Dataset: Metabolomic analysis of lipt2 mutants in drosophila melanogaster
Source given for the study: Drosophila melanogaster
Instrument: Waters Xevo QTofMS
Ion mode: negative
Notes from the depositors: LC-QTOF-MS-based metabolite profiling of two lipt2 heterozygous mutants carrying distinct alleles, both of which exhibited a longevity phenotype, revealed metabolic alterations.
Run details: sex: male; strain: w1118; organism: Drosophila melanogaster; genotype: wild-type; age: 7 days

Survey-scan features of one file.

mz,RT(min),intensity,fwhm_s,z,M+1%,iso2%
522.325,15.14,4.6e1,7,-,-,-
745.503,15.15,6.9e2,3,1,45,10
859.541,15.15,3.0e2,4,1,58,-
497.308,15.15,1.1e2,7,1,33,-
771.522,15.17,1.3e3,3,1,48,-
784.512,15.17,3.1e2,3,-,-,-
491.354,15.17,1.9e2,3,-,-,-
281.250,15.17,5.9e1,12,-,-,-
126.935,15.17,1.5e1,3,-,-,-
100.933,15.18,2.0e3,4,1,13,4
130.943,15.18,1.5e3,5,1,13,6
459.326,15.18,3.9e2,3,1,38,-
199.170,15.18,1.3e2,5,-,-,-
98.939,15.18,1.1e2,4,-,-,-
128.950,15.18,9.3e1,5,-,-,-
515.393,15.18,8.0e1,4,-,-,-
505.337,15.18,6.9e1,3,-,-,-
89.023,15.18,5.8e1,8,-,-,-
700.487,15.18,5.6e1,4,-,-,-
256.234,15.18,3.2e1,8,-,-,-
115.920,15.18,3.0e1,6,-,-,-
131.147,15.18,2.2e1,4,-,-,-
493.361,15.19,4.7e2,5,1,37,-
831.431,15.20,2.6e1,4,-,-,-
760.522,15.24,6.0e1,5,-,-,-
541.410,15.24,2.9e1,3,-,-,-
91.002,15.24,1.6e1,7,-,-,-
747.521,15.25,8.3e1,3,-,-,-
862.552,15.26,2.0e1,3,-,-,-
786.535,15.27,1.7e2,6,-,-,-
788.545,15.27,2.1e1,3,-,-,-
480.363,15.27,1.9e1,5,-,-,-
786.525,15.28,1.5e2,6,-,-,-
255.233,15.29,1.6e2,15,-,-,-
505.348,15.31,2.3e1,10,-,-,-
710.478,15.32,5.8e1,4,-,-,-
284.266,15.32,4.2e1,13,-,-,-
722.497,15.32,3.5e1,4,-,-,-
631.488,15.32,2.9e1,4,-,-,-
812.543,15.33,3.5e1,4,-,-,-
248.961,15.33,2.3e1,4,-,-,-
99.005,15.33,1.6e1,17,-,-,-
507.354,15.34,6.5e1,5,-,-,-
660.466,15.35,1.0e2,4,1,53,15
460.328,15.35,1.7e1,6,-,-,-
762.530,15.36,1.1e2,3,-,-,-
142.020,15.36,2.5e1,24,-,-,-
736.501,15.38,8.4e1,3,-,-,-
543.426,15.38,7.0e1,3,-,-,-
529.414,15.38,5.7e1,4,-,-,-
491.364,15.39,1.7e1,8,-,-,-
686.478,15.40,3.4e2,3,1,44,-
774.533,15.40,2.4e2,4,-,-,-
788.549,15.40,2.4e2,4,1,48,-
776.539,15.40,4.1e1,4,-,-,-
754.478,15.40,1.9e1,5,-,-,-
128.004,15.43,1.9e1,8,-,-,-
712.497,15.46,6.0e2,3,1,43,13
814.565,15.46,2.3e2,3,1,52,15
780.482,15.46,2.7e1,3,-,-,-
800.550,15.47,1.9e2,5,1,52,-
868.529,15.47,2.4e1,3,-,-,-
741.524,15.51,2.5e1,6,-,-,-
738.512,15.53,7.3e2,4,1,41,-
840.581,15.53,2.4e2,4,1,41,-
826.565,15.53,1.9e2,4,1,48,-
806.503,15.53,2.3e1,5,-,-,-
100.934,15.57,2.7e2,4,-,-,-
523.440,15.57,2.7e2,3,-,-,-
130.943,15.57,2.1e2,3,-,-,-
131.943,15.57,2.7e1,5,-,-,-
101.933,15.57,2.7e1,6,-,-,-
284.272,15.57,2.3e1,8,-,-,-
255.231,15.58,7.7e1,4,-,-,-
688.497,15.61,3.0e2,4,-,-,-
776.547,15.61,1.4e2,4,-,-,-
790.569,15.61,1.2e2,5,1,49,-
714.513,15.66,4.0e2,5,1,46,15
782.487,15.66,2.4e1,4,-,-,-
802.558,15.67,1.6e2,4,1,48,-
870.547,15.67,2.2e1,6,-,-,-
816.580,15.68,1.7e2,6,1,57,-
802.567,15.68,1.4e2,6,1,54,16
828.582,15.71,9.6e1,5,1,42,-
740.527,15.73,5.4e2,4,1,45,11
842.593,15.73,9.2e1,5,1,45,-
459.329,15.78,3.5e1,19,1,37,-
256.237,15.78,2.9e1,9,-,-,-
284.271,15.82,3.7e1,6,-,-,-
281.247,15.82,3.3e1,8,-,-,-
131.945,15.82,1.9e1,4,-,-,-
669.521,15.82,1.7e1,8,-,-,-
635.494,15.82,1.6e1,5,-,-,-
697.527,15.83,3.9e1,7,-,-,-
101.933,15.83,2.9e1,9,-,-,-
209.006,15.83,1.8e1,12,-,-,-
698.530,15.84,3.4e1,6,-,-,-
142.018,15.84,2.6e1,20,-,-,-
128.003,15.84,1.7e1,11,-,-,-
223.018,15.85,2.0e1,6,-,-,-
119.033,15.87,3.0e1,11,-,-,-
131.946,15.87,2.7e1,7,-,-,-
113.988,15.89,1.6e1,12,-,-,-
784.503,15.90,2.3e1,4,-,-,-
716.531,15.91,1.4e2,4,1,47,-
248.965,15.91,2.6e1,11,-,-,-
91.002,15.91,2.2e1,11,-,-,-
805.584,15.91,2.1e1,8,-,-,-
818.603,15.92,3.3e1,6,1,60,-
199.168,15.95,4.3e1,10,-,-,-
742.547,15.96,1.5e2,6,1,43,12
844.606,15.96,2.3e1,6,-,-,-
128.003,15.99,2.0e1,6,-,-,-
223.022,15.99,2.0e1,10,-,-,-
459.322,16.00,3.4e1,9,-,-,-
684.560,16.00,1.6e1,8,-,-,-
683.545,16.02,2.8e1,6,-,-,-
726.549,16.02,1.9e1,6,-,-,-
180.973,16.09,1.7e1,8,-,-,-
91.003,16.09,1.6e1,11,-,-,-
199.172,16.10,5.5e1,22,-,-,-
99.006,16.11,3.0e1,25,-,-,-
256.237,16.12,3.7e1,14,-,-,-
223.017,16.12,2.0e1,7,-,-,-
529.462,16.12,1.8e1,6,-,-,-
142.019,16.14,3.5e1,29,-,-,-
180.975,16.16,1.9e1,13,-,-,-
180.970,16.18,2.0e1,6,-,-,-
459.332,16.19,3.8e1,20,-,-,-
248.959,16.19,3.0e1,11,-,-,-
199.168,16.20,4.7e1,8,-,-,-
101.934,16.24,3.5e1,36,-,-,-
91.003,16.24,2.3e1,6,-,-,-
113.992,16.24,1.5e1,7,-,-,-
284.268,16.25,4.5e1,22,-,-,-
281.248,16.25,3.9e1,17,-,-,-
128.004,16.26,2.3e1,7,-,-,-
119.033,16.29,2.5e1,20,-,-,-
128.950,16.29,2.4e1,18,-,-,-
279.232,16.30,7.2e1,35,-,-,-
199.172,16.30,4.6e1,6,1,13,-
256.239,16.31,2.9e1,4,-,-,-
209.002,16.37,1.8e1,27,-,-,-
113.992,16.38,1.8e1,6,-,-,-
351.251,16.40,1.5e1,6,-,-,-
527.452,16.43,8.3e1,5,1,41,-
459.324,16.43,2.9e1,9,-,-,-
262.971,16.46,1.6e1,9,-,-,-
284.269,16.50,5.1e1,11,-,-,-
459.330,16.50,3.4e1,14,-,-,-
180.972,16.50,2.6e1,24,-,-,-
113.989,16.54,2.3e1,9,-,-,-
255.233,16.55,1.7e2,55,1,19,-
128.001,16.55,1.9e1,3,-,-,-
199.171,16.58,4.7e1,10,-,-,-
248.963,16.58,3.3e1,8,-,-,-
591.279,16.58,2.2e1,14,-,-,-
280.238,16.60,1.7e1,8,-,-,-
281.247,16.62,3.9e1,20,-,-,-
199.167,16.64,4.1e1,5,-,-,-
99.006,16.65,2.7e1,12,-,-,-
102.958,16.65,1.7e1,5,-,-,-
112.985,16.66,3.6e2,71,-,-,-
130.943,16.68,3.0e2,43,1,17,-
119.034,16.68,3.9e1,14,-,-,-
426.978,16.68,1.8e1,4,-,-,-
127.000,16.69,1.4e3,5,1,4,1
100.933,16.69,3.9e2,7,-,-,-
276.991,16.69,7.4e1,4,-,-,-
128.003,16.69,5.1e1,6,-,-,-
523.002,16.69,4.1e1,3,-,-,-
98.938,16.69,2.4e1,8,-,-,-
116.971,16.69,2.2e1,6,-,-,-
127.208,16.69,2.0e1,4,-,-,-
141.015,16.71,4.8e3,4,-,-,-
305.023,16.71,4.4e2,3,1,9,-
223.019,16.71,4.1e2,4,-,-,-
59.014,16.71,4.0e2,5,1,4,-
141.225,16.71,3.6e2,3,-,-,-
387.027,16.71,2.5e2,3,-,-,-
142.022,16.71,2.3e2,4,-,-,-
291.004,16.71,2.0e2,5,-,-,-
209.004,16.71,1.7e2,4,-,-,-
373.011,16.71,1.5e2,3,-,-,-
469.029,16.71,1.5e2,3,-,-,-
358.996,16.71,5.7e1,4,-,-,-
194.990,16.71,2.8e1,4,-,-,-
156.990,16.73,3.1e2,4,-,-,-
142.974,16.73,1.1e2,3,-,-,-
158.987,16.73,2.6e1,5,-,-,-
201.025,16.76,1.1e2,4,-,-,-
313.984,16.76,1.9e1,4,-,-,-
217.002,16.78,1.6e3,4,-,-,-
374.991,16.78,2.8e2,4,-,-,-
346.957,16.78,6.7e1,5,-,-,-
389.967,16.78,6.2e1,6,-,-,-
219.003,16.78,4.3e1,5,-,-,-
220.994,16.78,3.7e1,6,-,-,-
204.990,16.78,2.3e1,4,-,-,-
202.987,16.79,7.2e2,5,-,-,-
360.975,16.79,2.3e2,5,-,-,-
188.970,16.79,1.6e2,6,-,-,-
532.984,16.79,6.0e1,3,-,-,-
518.962,16.79,4.8e1,4,-,-,-
504.958,16.79,3.0e1,4,-,-,-
206.981,16.79,2.1e1,4,-,-,-
472.965,16.79,1.9e1,3,-,-,-
174.956,16.80,4.8e1,5,-,-,-
203.994,16.80,4.0e1,3,-,-,-
332.943,16.81,1.7e1,6,-,-,-
231.978,16.85,3.0e2,8,1,12,-
217.966,16.85,1.1e2,4,-,-,-
173.972,16.85,6.1e1,6,-,-,-
159.957,16.85,3.4e1,6,-,-,-
398.960,16.86,1.9e1,8,-,-,-
189.932,16.86,1.6e1,4,-,-,-
158.923,16.89,1.6e1,4,-,-,-
226.954,16.90,8.3e1,7,-,-,-
172.943,16.90,2.4e1,8,-,-,-
110.945,16.90,2.3e1,7,-,-,-
368.895,16.90,2.0e1,6,-,-,-
240.970,16.92,3.1e2,8,1,9,62
244.966,16.92,1.4e2,8,1,9,-
182.963,16.92,1.1e2,9,-,-,-
184.959,16.92,8.1e1,8,1,18,74
168.948,16.92,5.0e1,6,-,-,-
170.943,16.92,3.5e1,8,-,-,-
212.938,16.92,3.4e1,7,-,-,-
124.959,16.92,3.1e1,8,-,-,-
110.941,16.92,1.8e1,9,-,-,-
322.974,16.93,1.8e1,8,-,-,-
228.952,16.94,4.9e1,8,-,-,-
216.930,16.95,2.2e1,8,-,-,-
127.001,17.07,5.8e1,73,-,-,-
240.972,17.14,3.7e1,6,-,-,-
116.931,17.31,1.6e1,16,-,-,-
142.975,17.35,1.8e1,28,-,-,-
188.971,17.35,1.8e1,6,-,-,-
119.036,17.42,1.6e1,8,-,-,-
168.837,17.83,2.2e1,3,-,-,-
170.833,17.84,2.4e1,3,-,-,-
119.034,17.90,1.9e1,5,-,-,-
119.035,18.05,2.4e1,8,-,-,-
119.037,18.13,1.8e1,6,-,-,-
156.990,18.14,5.2e1,64,-,-,-
112.982,18.17,1.8e1,6,-,-,-
119.033,18.17,1.8e1,11,-,-,-
142.976,18.19,1.6e1,16,-,-,-
202.987,18.20,3.2e1,31,-,-,-
240.968,18.21,1.6e1,10,-,-,-
202.988,18.44,3.2e1,17,-,-,-
118.919,18.61,1.7e1,25,-,-,-
119.036,18.68,2.0e1,11,-,-,-
119.033,18.69,2.5e1,17,-,-,-
202.990,18.73,2.8e1,5,-,-,-
127.000,18.79,6.1e1,83,-,-,-
119.033,18.79,1.6e1,4,-,-,-
240.967,18.82,1.6e1,6,-,-,-
112.986,18.87,1.5e1,8,-,-,-
217.002,18.90,8.9e1,63,-,-,-
202.987,18.94,3.6e1,9,-,-,-
118.917,19.08,2.5e1,8,-,-,-
202.985,19.11,2.3e1,3,-,-,-
240.968,19.11,1.6e1,12,-,-,-
217.003,19.14,8.0e1,42,-,-,-
202.990,19.19,2.6e1,6,-,-,-
112.985,19.19,2.0e1,22,-,-,-
119.037,19.19,1.6e1,5,-,-,-
156.989,19.32,4.8e1,57,-,-,-
202.989,19.42,3.1e1,3,-,-,-
142.973,19.42,1.6e1,14,-,-,-
112.985,19.48,2.2e1,34,-,-,-
127.002,19.52,4.6e1,12,-,-,-
119.036,19.55,2.3e1,9,-,-,-
217.000,19.61,7.4e1,4,-,-,-
142.977,19.64,1.6e1,10,-,-,-
217.003,19.66,7.6e1,7,-,-,-
